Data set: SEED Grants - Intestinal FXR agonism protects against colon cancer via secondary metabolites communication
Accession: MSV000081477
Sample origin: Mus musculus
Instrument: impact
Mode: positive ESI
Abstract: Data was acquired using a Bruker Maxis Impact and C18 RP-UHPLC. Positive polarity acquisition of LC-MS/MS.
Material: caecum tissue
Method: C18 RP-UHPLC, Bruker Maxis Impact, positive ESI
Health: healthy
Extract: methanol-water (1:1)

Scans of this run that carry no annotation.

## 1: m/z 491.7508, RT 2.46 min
110.0698 694
179.0940 270
197.1039 310
209.1382 249
225.0987 505
240.1363 619
255.1436 999
342.1751 307
452.2237 403
480.2191 389

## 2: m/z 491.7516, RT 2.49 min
86.0955 312
110.0721 796
173.1297 296
212.1362 293
225.0994 425
240.1354 785
255.1436 999
259.0915 344
342.1724 291
452.2191 323

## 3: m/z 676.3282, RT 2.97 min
434.2013 70
437.2000 19
517.2371 32
520.1999 34
536.2750 19
563.2424 337
564.2452 96
565.2556 19
633.2855 38
676.3277 999

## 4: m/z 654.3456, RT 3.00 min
155.0816 133
187.0716 79
212.1401 289
240.1345 140
243.1349 157
284.1235 453
285.1276 76
397.2087 104
415.2187 999
416.2206 175

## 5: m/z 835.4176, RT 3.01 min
169.0982 334
189.0843 171
215.1380 117
218.1525 202
341.1805 177
643.3347 139
643.8333 151
727.3819 175
727.8803 304
835.4161 999

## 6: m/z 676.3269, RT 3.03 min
187.1451 23
201.1182 27
434.2040 38
517.2328 33
536.2664 50
563.2416 374
564.2415 106
618.3730 23
633.2881 38
676.3281 999

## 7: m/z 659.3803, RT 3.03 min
105.0667 43
181.0615 53
188.1013 43
199.0715 44
216.0979 999
217.1169 258
218.1197 31
329.1816 522
330.1878 97
442.2665 90

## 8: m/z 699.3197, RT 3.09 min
110.0709 188
199.1081 231
217.0821 237
227.1032 844
314.1349 297
322.1809 145
332.1444 999
333.1474 184
419.1743 174
437.2291 255

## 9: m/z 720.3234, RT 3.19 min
218.0971 237
229.1191 336
230.0765 266
246.0891 265
343.1628 999
361.1179 212
398.2002 174
589.2284 285
590.2220 169
720.3278 191

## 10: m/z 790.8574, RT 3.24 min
120.0816 387
199.0717 442
216.0978 878
244.0924 999
258.1441 305
263.1037 210
391.1619 279
560.3026 435
561.2996 197
774.4047 240

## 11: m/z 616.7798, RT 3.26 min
110.0737 652
120.0802 642
136.0782 999
202.0839 714
215.1381 921
275.1135 760
413.9706 670
466.2370 686
540.0066 710
573.3231 980

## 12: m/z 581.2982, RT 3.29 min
120.0812 766
225.1734 122
231.1119 69
265.1528 278
283.1587 89
313.2332 81
368.1927 141
385.2185 999
386.2214 208
565.3129 70
